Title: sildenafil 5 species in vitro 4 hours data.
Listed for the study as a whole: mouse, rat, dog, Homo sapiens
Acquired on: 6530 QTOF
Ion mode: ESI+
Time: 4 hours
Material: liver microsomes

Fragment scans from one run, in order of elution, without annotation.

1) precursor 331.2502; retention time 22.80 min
<peaks>
105.0713; 1000
107.0868; 901
109.1015; 351
121.1006; 332
145.1022; 252
117.0680; 198
106.0731; 198
133.1033; 177
119.0884; 148
171.1194; 132
143.0861; 124
135.1156; 122
120.0930; 119
131.0858; 115
</peaks>

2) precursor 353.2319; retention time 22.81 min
<peaks>
181.0801; 1000
219.0954; 236
301.1665; 223
173.0624; 166
233.1182; 162
211.0941; 148
147.0840; 147
146.0593; 137
222.9691; 118
165.8686; 109
171.9434; 90
305.1619; 88
140.9126; 88
193.0750; 88
</peaks>

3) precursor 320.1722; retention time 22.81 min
<peaks>
100.0487; 1000
115.0510; 203
135.0781; 197
202.9086; 129
178.0717; 126
259.8420; 121
220.9343; 104
259.8896; 58
103.0783; 55
144.9193; 55
140.9676; 42
115.0894; 42
204.8122; 42
152.9042; 38
</peaks>

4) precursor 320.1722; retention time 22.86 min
<peaks>
100.0495; 1000
220.0612; 575
164.0904; 414
133.0794; 355
203.0935; 286
181.0596; 249
202.9075; 242
160.9159; 210
158.0717; 164
123.0759; 163
135.0952; 114
282.1770; 112
101.0566; 107
135.1204; 75
</peaks>

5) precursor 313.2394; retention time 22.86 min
<peaks>
107.0866; 1000
123.0040; 669
140.9114; 537
131.0807; 468
180.9677; 391
149.0934; 337
133.0627; 317
112.8938; 286
297.8035; 273
105.0708; 237
116.0563; 237
133.0984; 191
140.9444; 137
197.1445; 73
</peaks>

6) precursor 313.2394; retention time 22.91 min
<peaks>
107.0883; 1000
125.0963; 670
106.0719; 619
117.0701; 411
251.9313; 329
157.0052; 315
149.9150; 295
105.0781; 259
103.0401; 255
274.8340; 241
122.9420; 199
147.1116; 144
198.1349; 117
119.0867; 107
</peaks>

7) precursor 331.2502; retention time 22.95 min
<peaks>
105.0697; 1000
107.0857; 906
109.1017; 482
121.1031; 470
119.0873; 434
117.0678; 434
131.0853; 163
109.0667; 149
129.0657; 127
110.1081; 120
145.1041; 120
147.1184; 116
133.1011; 110
135.1160; 106
</peaks>

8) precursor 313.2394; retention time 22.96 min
<peaks>
105.0694; 1000
107.0810; 557
141.0582; 412
152.9066; 347
167.9271; 322
116.0589; 313
119.0877; 256
112.0788; 248
108.0277; 228
135.1248; 205
214.8668; 149
275.9189; 149
122.0592; 119
236.1588; 110
</peaks>

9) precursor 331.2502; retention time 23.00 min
<peaks>
105.0699; 1000
107.0858; 711
109.1010; 403
121.0995; 376
119.0859; 319
131.0884; 244
108.0868; 214
111.0807; 211
145.1004; 196
133.1017; 178
135.1156; 152
120.0880; 138
129.0683; 111
122.1054; 89
</peaks>

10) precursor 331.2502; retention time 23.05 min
<peaks>
105.0704; 1000
107.0876; 810
119.0874; 689
109.0982; 388
121.1012; 331
171.1124; 246
152.9032; 231
147.1180; 193
131.0867; 178
117.0713; 175
123.1195; 170
109.0673; 163
143.0836; 159
115.0533; 148
</peaks>

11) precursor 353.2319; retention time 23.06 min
<peaks>
167.0660; 1000
114.9818; 888
116.0469; 744
167.0888; 692
219.0963; 487
264.9067; 415
251.1149; 342
281.1302; 324
169.0726; 271
197.0694; 255
207.0998; 254
141.0538; 252
192.0670; 246
250.9373; 246
</peaks>

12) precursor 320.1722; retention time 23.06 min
<peaks>
100.0513; 1000
202.9030; 586
173.9833; 498
119.8661; 496
188.9098; 292
140.9522; 257
200.9313; 247
113.0346; 227
101.0523; 206
200.9811; 196
141.9598; 154
163.0745; 149
193.9509; 149
123.1152; 145
</peaks>

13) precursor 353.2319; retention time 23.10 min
<peaks>
127.0285; 1000
105.0639; 655
191.1326; 542
294.8447; 497
190.1127; 481
167.0614; 463
114.9917; 412
179.0919; 396
181.8690; 388
143.1071; 362
263.1750; 341
133.0818; 318
103.0016; 309
195.0870; 290
</peaks>

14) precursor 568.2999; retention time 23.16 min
<peaks>
100.0486; 1000
316.7967; 387
141.0148; 378
308.1123; 347
116.0857; 286
385.0088; 238
279.0827; 218
177.1305; 206
363.2409; 193
224.1132; 177
353.0815; 140
100.8860; 100
257.3212; 93
295.1866; 85
</peaks>

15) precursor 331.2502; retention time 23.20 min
<peaks>
107.0858; 1000
131.0875; 674
105.0684; 648
120.0894; 374
117.0672; 343
149.0854; 340
140.9051; 340
215.1229; 340
154.0772; 296
147.1172; 295
115.0631; 292
129.0752; 273
109.0982; 268
214.8614; 234
</peaks>

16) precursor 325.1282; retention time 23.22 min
<peaks>
184.8939; 1000
186.9114; 709
111.0477; 637
123.8806; 421
180.8726; 382
112.9576; 347
152.0868; 188
225.0926; 164
150.9252; 157
126.8843; 148
123.9348; 130
244.8855; 127
202.9219; 111
149.1083; 110
</peaks>

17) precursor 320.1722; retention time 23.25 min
<peaks>
100.0451; 1000
144.9070; 315
214.8557; 308
168.9019; 267
122.9493; 133
105.9680; 108
157.7981; 88
198.7788; 88
263.1299; 86
154.1961; 77
101.0182; 76
240.0966; 67
293.9507; 66
150.9581; 65
</peaks>

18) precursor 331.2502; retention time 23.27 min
<peaks>
107.0858; 1000
108.0882; 867
147.1111; 702
106.0146; 663
105.0579; 657
179.9500; 499
109.1105; 442
135.1123; 432
256.8401; 328
119.0850; 282
116.9770; 217
120.0835; 217
112.0879; 163
117.0723; 135
</peaks>

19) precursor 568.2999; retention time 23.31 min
<peaks>
100.0486; 1000
140.0677; 637
101.0467; 597
443.2531; 357
154.0911; 238
356.0450; 222
286.9992; 190
181.0772; 184
402.8483; 182
386.3620; 156
415.0372; 139
267.1003; 132
159.1046; 126
198.0763; 119
</peaks>

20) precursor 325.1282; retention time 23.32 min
<peaks>
202.9070; 1000
121.9849; 635
279.0245; 387
138.9646; 348
192.8806; 253
200.9185; 200
205.0946; 196
112.0911; 180
160.9255; 162
220.9052; 155
220.9521; 110
134.9160; 108
194.8677; 97
130.9158; 76
</peaks>

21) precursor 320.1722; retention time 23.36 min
<peaks>
120.0785; 1000
100.0492; 979
101.0534; 579
144.9084; 428
183.0538; 331
202.9035; 310
147.0782; 264
220.9193; 213
141.9490; 169
238.1414; 159
107.0491; 143
183.0896; 117
144.9492; 71
105.0207; 64
</peaks>

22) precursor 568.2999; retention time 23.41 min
<peaks>
100.0475; 1000
101.0510; 274
302.2150; 163
100.0859; 108
240.0848; 85
254.9528; 76
344.7359; 63
326.1479; 51
169.1068; 44
302.2700; 44
501.2299; 32
</peaks>

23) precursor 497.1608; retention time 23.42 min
<peaks>
334.1454; 1000
335.1433; 483
140.0719; 363
155.0833; 359
164.0766; 336
345.7802; 278
426.1128; 231
181.0485; 226
181.0931; 170
354.2596; 152
336.1507; 144
398.0266; 114
462.2444; 113
345.8360; 106
</peaks>

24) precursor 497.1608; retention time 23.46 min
<peaks>
334.1397; 1000
335.1404; 419
177.0821; 194
277.1510; 171
365.1956; 151
195.1013; 112
353.0727; 103
216.1328; 97
336.3428; 97
335.4103; 74
400.1101; 66
211.1297; 60
295.0488; 58
177.1222; 52
</peaks>

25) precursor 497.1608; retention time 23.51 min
<peaks>
334.1411; 1000
335.1549; 508
128.0594; 470
319.1227; 373
179.0658; 277
336.1495; 263
336.3395; 237
307.8080; 186
341.3899; 185
334.2810; 115
212.1189; 105
311.0945; 98
335.4037; 83
215.7637; 77
</peaks>

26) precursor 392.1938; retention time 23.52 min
<peaks>
100.0453; 1000
136.0653; 415
136.8758; 326
255.0867; 325
148.0401; 257
135.0466; 212
276.7820; 204
218.8605; 177
138.1304; 109
291.9365; 104
273.9740; 102
254.8271; 65
280.9216; 58
247.8912; 56
</peaks>

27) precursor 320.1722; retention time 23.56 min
<peaks>
100.0484; 1000
152.9440; 163
202.9046; 151
144.9223; 83
131.9721; 80
118.9287; 49
220.9252; 34
178.9136; 32
</peaks>

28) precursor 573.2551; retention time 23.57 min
<peaks>
573.2536; 1000
343.1388; 459
501.2394; 230
344.1470; 111
271.1132; 94
356.9772; 62
166.0483; 46
186.0097; 46
497.1496; 40
415.0784; 36
429.2124; 31
503.0008; 31
503.2377; 30
255.2966; 29
</peaks>

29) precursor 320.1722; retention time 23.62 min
<peaks>
100.0466; 1000
154.0713; 220
185.0354; 215
117.0010; 202
151.0701; 197
125.0615; 173
218.9242; 135
123.0892; 112
100.9503; 107
163.8341; 106
155.0431; 96
139.9160; 93
106.0693; 82
245.9850; 80
</peaks>

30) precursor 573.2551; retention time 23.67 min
<peaks>
573.2523; 1000
343.1379; 268
501.2185; 208
344.1262; 172
485.2114; 123
345.1429; 90
271.1174; 74
339.9997; 62
341.0233; 54
343.0652; 48
502.2332; 44
272.1153; 41
325.1259; 35
187.0807; 33
</peaks>

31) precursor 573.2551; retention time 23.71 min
<peaks>
573.2505; 1000
343.1377; 341
501.2292; 231
271.1128; 126
344.1429; 103
502.2262; 96
272.1126; 37
385.1823; 36
111.0435; 29
503.2398; 29
166.0581; 29
496.3293; 28
125.0126; 27
457.1952; 22
</peaks>

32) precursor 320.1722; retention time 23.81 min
<peaks>
100.0481; 1000
202.9149; 917
106.9905; 451
125.0611; 290
179.0958; 171
137.1060; 161
116.9705; 130
168.8976; 80
123.8545; 80
136.0879; 71
209.1611; 70
297.7710; 64
297.2632; 63
229.0001; 51
</peaks>

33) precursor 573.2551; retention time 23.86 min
<peaks>
573.2537; 1000
343.1376; 374
501.2366; 115
227.0824; 57
502.2233; 44
253.1048; 39
271.1235; 37
358.2009; 31
190.0836; 30
383.0099; 23
485.2053; 22
142.0723; 20
345.1257; 19
144.0596; 18
</peaks>

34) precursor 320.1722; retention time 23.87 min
<peaks>
100.0482; 1000
188.9992; 686
202.9060; 375
137.1381; 326
186.8979; 315
144.0596; 309
100.0208; 258
171.0662; 204
101.8597; 157
107.9820; 125
137.1725; 124
231.7457; 74
289.0442; 66
227.2104; 66
</peaks>

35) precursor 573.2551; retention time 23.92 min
<peaks>
573.2537; 1000
343.1378; 290
501.2358; 133
502.2384; 58
344.1395; 54
485.2058; 37
325.1334; 34
271.1134; 30
303.0717; 26
253.1027; 26
486.9734; 23
417.0406; 21
457.2064; 20
346.1394; 16
</peaks>

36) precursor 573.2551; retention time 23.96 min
<peaks>
573.2579; 1000
343.1400; 301
344.1416; 93
501.2348; 70
503.2333; 34
485.2015; 28
271.1227; 27
502.2299; 26
314.1189; 26
253.0996; 24
429.2032; 20
486.2080; 20
325.1274; 15
289.1205; 13
</peaks>

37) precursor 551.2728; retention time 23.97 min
<peaks>
100.0472; 1000
248.0621; 529
113.0587; 492
110.0689; 256
366.1037; 219
156.0812; 183
271.1151; 164
100.0904; 129
113.1018; 127
351.2302; 90
302.2197; 73
496.2155; 68
426.6728; 64
412.2758; 64
</peaks>

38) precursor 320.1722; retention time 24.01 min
<peaks>
100.0480; 1000
202.9062; 506
156.8875; 282
235.1141; 188
220.9175; 187
106.0633; 136
184.9211; 83
153.0703; 75
120.9926; 74
125.0547; 74
144.9171; 60
219.9286; 58
300.6903; 57
202.9830; 53
</peaks>

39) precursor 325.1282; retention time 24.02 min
<peaks>
202.9036; 1000
159.9361; 991
203.0416; 893
146.9317; 870
131.0077; 820
269.7842; 655
220.9242; 498
177.8888; 308
312.3786; 243
226.7533; 240
191.0411; 213
192.8909; 209
221.0315; 205
192.9240; 175
</peaks>

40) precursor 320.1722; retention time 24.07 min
<peaks>
100.0475; 1000
202.9106; 270
175.1490; 206
300.1196; 201
200.9191; 191
253.1121; 185
180.0943; 141
186.9109; 132
260.8807; 111
160.9651; 104
188.9027; 92
130.8675; 88
146.0613; 86
189.1129; 76
</peaks>

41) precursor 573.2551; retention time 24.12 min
<peaks>
573.2553; 1000
343.1389; 435
501.2361; 110
502.2393; 71
325.1275; 53
344.1529; 49
271.1215; 35
429.2178; 29
253.1134; 27
503.2152; 22
457.2020; 19
289.1355; 19
273.1183; 17
</peaks>

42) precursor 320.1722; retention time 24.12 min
<peaks>
100.0493; 1000
202.9071; 754
151.0238; 463
218.9379; 418
198.9223; 408
171.0641; 335
105.0720; 320
125.0627; 290
134.0904; 283
117.0636; 231
112.9670; 200
172.8668; 169
200.0454; 126
125.0921; 124
</peaks>

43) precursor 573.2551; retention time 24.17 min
<peaks>
573.2567; 1000
343.1385; 301
501.2373; 186
502.2283; 53
325.1229; 39
271.1218; 26
253.1268; 25
199.0948; 24
343.9042; 18
457.2010; 16
485.2238; 13
205.1302; 13
344.1494; 13
455.1997; 12
</peaks>

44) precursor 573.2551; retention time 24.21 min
<peaks>
573.2567; 1000
343.1386; 306
501.2331; 164
344.1425; 73
502.2356; 50
271.1159; 36
485.2048; 28
486.2076; 27
414.1855; 25
222.9270; 17
457.2088; 16
253.0996; 15
345.1489; 15
325.1277; 15
</peaks>

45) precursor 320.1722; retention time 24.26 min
<peaks>
222.8760; 1000
100.0470; 775
157.9551; 762
163.0748; 625
153.0194; 367
304.1445; 243
161.1276; 227
192.8824; 214
125.0175; 213
222.9237; 183
136.9884; 166
198.9334; 153
180.0962; 122
158.0338; 118
</peaks>

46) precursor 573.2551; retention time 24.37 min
<peaks>
573.2545; 1000
343.1404; 374
501.2311; 143
344.1436; 90
182.0935; 55
271.1103; 38
485.1978; 32
502.2333; 30
253.1003; 28
345.1524; 20
123.0850; 17
100.0463; 16
486.1870; 14
325.1326; 14
</peaks>

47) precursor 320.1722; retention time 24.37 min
<peaks>
100.0484; 1000
101.0613; 395
150.0181; 166
198.9405; 165
187.8413; 161
173.1390; 126
176.9365; 86
158.9870; 51
101.1057; 50
167.1315; 50
214.9001; 47
300.7716; 46
215.0889; 43
308.1259; 39
</peaks>

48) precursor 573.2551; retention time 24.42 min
<peaks>
573.2524; 1000
343.1428; 335
501.2353; 176
271.1138; 59
253.1083; 41
502.2224; 33
344.1443; 31
145.0057; 24
194.0326; 24
475.2025; 23
325.1303; 21
485.1788; 19
486.2090; 19
459.2205; 17
</peaks>

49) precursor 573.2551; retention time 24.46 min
<peaks>
573.2528; 1000
343.1401; 362
501.2338; 150
502.2445; 41
344.1401; 24
325.1244; 20
503.2333; 19
457.2090; 18
430.2104; 16
485.1929; 15
166.0635; 13
326.1353; 12
475.1956; 12
</peaks>

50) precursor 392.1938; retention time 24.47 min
<peaks>
100.0447; 1000
121.0558; 371
378.3027; 321
237.9561; 307
241.0577; 245
137.0670; 207
220.9227; 103
159.1020; 79
316.7943; 62
151.9099; 58
319.1679; 56
136.0591; 55
113.0970; 48
376.7090; 44
</peaks>

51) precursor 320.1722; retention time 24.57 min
<peaks>
100.0473; 1000
197.0746; 258
125.0588; 217
202.9087; 147
101.0489; 146
154.0497; 111
133.0709; 80
184.9193; 75
153.0578; 57
109.8749; 47
202.9566; 38
218.8158; 37
184.9582; 32
243.0882; 32
</peaks>

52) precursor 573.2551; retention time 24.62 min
<peaks>
573.2535; 1000
343.1374; 419
501.2316; 182
344.1419; 74
502.2364; 73
345.1413; 48
457.2173; 38
413.1612; 28
325.1284; 25
485.1958; 24
271.1215; 22
346.1440; 18
503.2280; 17
139.0683; 17
</peaks>

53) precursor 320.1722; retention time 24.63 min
<peaks>
202.9039; 1000
125.0628; 628
100.0452; 565
198.9353; 429
149.0801; 350
158.0903; 266
102.0970; 179
108.0681; 172
290.1204; 165
125.9144; 134
100.9262; 116
101.0539; 108
242.8987; 103
284.1643; 92
</peaks>

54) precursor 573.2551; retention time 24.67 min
<peaks>
573.2557; 1000
343.1380; 398
501.2346; 133
344.1414; 76
502.2432; 73
345.1414; 35
253.1016; 30
271.1162; 30
485.1997; 28
503.2175; 27
326.1223; 24
325.1272; 23
430.2162; 22
146.0648; 16
</peaks>

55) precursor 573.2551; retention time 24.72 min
<peaks>
573.2527; 1000
343.1376; 341
501.2312; 158
344.1440; 125
502.2401; 50
503.2269; 40
101.0658; 35
240.8393; 33
271.1182; 28
387.1820; 22
153.0526; 19
289.1392; 15
485.2157; 13
199.0569; 13
</peaks>

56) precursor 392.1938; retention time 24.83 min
<peaks>
100.0477; 1000
123.0406; 338
153.9065; 229
109.0937; 211
156.8810; 173
224.0892; 150
166.9069; 127
195.0724; 122
245.1499; 118
117.0807; 89
292.2083; 66
153.9563; 65
101.0513; 64
156.9215; 57
</peaks>

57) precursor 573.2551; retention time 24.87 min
<peaks>
573.2539; 1000
343.1387; 268
501.2340; 142
502.2360; 61
271.1225; 38
344.1373; 35
325.1247; 26
133.0824; 16
503.1129; 15
140.0656; 13
272.1157; 10
413.1864; 10
508.2805; 10
502.1686; 9
</peaks>

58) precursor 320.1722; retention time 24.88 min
<peaks>
202.9118; 1000
184.8973; 595
101.0493; 575
100.0491; 465
169.0119; 308
171.0683; 265
107.0480; 200
226.0462; 176
236.1345; 165
186.9140; 157
167.8708; 135
101.0984; 110
186.9467; 105
236.1687; 100
</peaks>

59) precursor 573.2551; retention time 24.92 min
<peaks>
573.2540; 1000
343.1342; 310
501.2255; 107
344.1429; 45
502.2339; 40
271.1215; 40
129.0500; 32
253.1032; 22
289.1321; 17
503.2450; 17
136.0450; 16
369.1466; 15
272.1127; 14
143.0291; 13
</peaks>

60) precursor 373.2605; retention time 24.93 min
<peaks>
123.0831; 1000
136.0647; 646
108.0419; 612
107.0836; 541
132.0714; 498
131.0777; 492
154.0778; 448
105.0709; 420
179.0892; 367
119.0503; 351
135.0719; 335
129.0717; 305
153.0736; 287
136.9256; 268
</peaks>
